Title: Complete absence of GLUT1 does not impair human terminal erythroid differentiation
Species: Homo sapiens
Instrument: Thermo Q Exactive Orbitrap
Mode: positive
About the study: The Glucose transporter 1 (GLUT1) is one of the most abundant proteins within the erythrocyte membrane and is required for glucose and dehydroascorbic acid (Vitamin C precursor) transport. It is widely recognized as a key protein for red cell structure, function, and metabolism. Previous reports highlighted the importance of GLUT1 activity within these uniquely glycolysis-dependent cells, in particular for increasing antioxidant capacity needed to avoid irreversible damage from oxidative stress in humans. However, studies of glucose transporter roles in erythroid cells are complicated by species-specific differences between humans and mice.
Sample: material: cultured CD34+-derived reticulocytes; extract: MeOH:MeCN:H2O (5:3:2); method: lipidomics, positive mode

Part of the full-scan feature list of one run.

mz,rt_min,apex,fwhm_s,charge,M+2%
531.3267,2.79,4.7e4,21,-,-
377.2283,2.79,4.5e4,48,-,-
489.2802,2.79,4.2e4,13,-,-
170.1539,2.79,3.7e4,87,-,-
483.4153,2.82,1.7e5,5,-,-
425.3619,2.82,1.2e5,9,-,-
389.2277,2.82,4.8e4,22,-,-
473.2857,2.82,4.3e4,52,-,-
461.3609,2.84,7.6e4,8,-,-
829.6757,2.84,6.4e4,13,-,-
813.6200,2.86,1.1e5,13,-,-
907.6055,2.86,1.0e5,8,-,-
520.3459,2.88,1.5e5,9,-,-
184.0694,2.90,9.8e4,15,-,-
756.6090,2.90,9.7e4,6,-,-
355.0692,2.90,6.9e4,14,-,-
180.1018,2.90,6.4e4,82,-,-
1265.8157,2.90,6.0e4,14,-,-
899.6819,2.92,1.2e5,6,-,-
255.2317,2.92,9.3e4,129,-,-
876.5079,2.92,8.0e4,8,-,-
892.6014,2.94,1.8e5,4,-,-
1255.8325,2.94,6.3e4,9,-,-
1118.2393,2.94,5.9e4,13,-,-
155.1541,2.96,1.8e5,63,-,-
848.6242,2.96,1.3e5,6,-,-
806.6318,2.96,9.6e4,10,-,-
261.1803,2.96,6.7e4,69,-,-
245.1856,2.96,4.8e4,61,-,-
341.1078,2.98,1.8e5,8,-,-
159.0413,3.00,9.1e4,16,-,-
185.0569,3.03,7.6e4,13,-,-
740.5531,3.07,1.4e5,5,-,-
389.3044,3.11,1.6e5,4,-,-
519.3427,3.11,1.4e5,8,1,-
784.6162,3.11,1.3e5,10,-,-
158.9723,3.11,1.3e5,49,-,-
872.6479,3.11,1.2e5,4,-,-
616.1765,3.11,8.1e4,46,-,-
260.1536,3.11,7.0e4,33,-,-
433.3311,3.11,5.0e4,100,-,-
140.9957,3.11,4.4e4,43,-,-
165.0509,3.11,3.9e4,17,-,-
438.3790,3.13,4.4e4,102,-,-
526.4307,3.13,4.0e4,102,-,-
399.2493,3.13,3.8e4,35,-,-
181.0143,3.15,1.6e5,51,-,-
141.9833,3.15,1.4e5,53,-,-
159.0326,3.15,7.9e4,36,-,-
279.1478,3.17,8.5e4,41,-,-
183.0098,3.17,8.4e4,50,-,-
157.9745,3.17,8.3e4,50,-,-
260.0562,3.17,7.0e4,22,-,-
367.3356,3.17,6.9e4,9,-,-
241.0254,3.17,4.6e4,23,-,-
218.1065,3.17,3.9e4,29,-,-
217.1048,3.19,8.2e4,15,-,-
261.1308,3.19,6.0e4,16,-,-
201.9756,3.19,3.6e4,24,-,-
263.1701,3.21,1.5e5,33,-,-
807.6065,3.21,7.5e4,11,-,-
261.1485,3.21,3.1e4,78,-,-
177.0435,3.24,4.3e4,20,-,-
790.5360,3.24,3.6e4,16,-,-
262.1500,3.24,3.4e4,26,-,-
175.9853,3.24,3.1e4,28,-,-
756.5528,3.24,2.9e4,9,-,-
861.6784,3.26,5.2e4,10,-,-
200.0957,3.26,5.1e4,35,-,-
176.9831,3.26,5.0e4,37,-,-
244.0606,3.26,4.3e4,25,-,-
172.9757,3.26,4.1e4,38,-,-
221.2224,3.26,3.8e4,22,-,-
202.9737,3.26,3.4e4,27,-,-
247.1136,3.26,2.7e4,8,-,-
182.0222,3.28,4.2e4,35,-,-
414.2698,3.28,4.0e4,42,-,-
201.0023,3.28,3.9e4,30,-,-
219.1269,3.28,3.4e4,22,-,-
201.0628,3.28,2.4e4,7,-,-
780.5500,3.30,4.6e4,13,-,-
158.0489,3.30,2.3e4,7,-,-
484.1557,3.32,5.6e4,22,-,-
205.1105,3.32,3.6e4,17,-,-
648.6258,3.35,1.1e5,7,-,-
263.0916,3.35,5.9e4,27,-,-
630.6178,3.35,4.6e4,5,-,-
218.0700,3.35,4.5e4,34,-,-
466.1453,3.35,3.6e4,17,-,-
203.0339,3.37,4.6e4,24,-,-
906.2596,3.39,8.4e4,4,-,-
601.4869,3.39,6.7e4,34,1,-
457.1369,3.39,2.8e4,20,-,-
220.0943,3.39,2.4e4,8,-,-
236.0122,3.41,3.4e4,25,-,-
217.1114,3.41,3.0e4,20,-,-
215.9835,3.41,2.2e4,16,-,-
369.3519,3.43,1.2e5,5,-,-
397.1411,3.43,6.9e4,98,-,-
980.2784,3.43,6.3e4,7,1,75
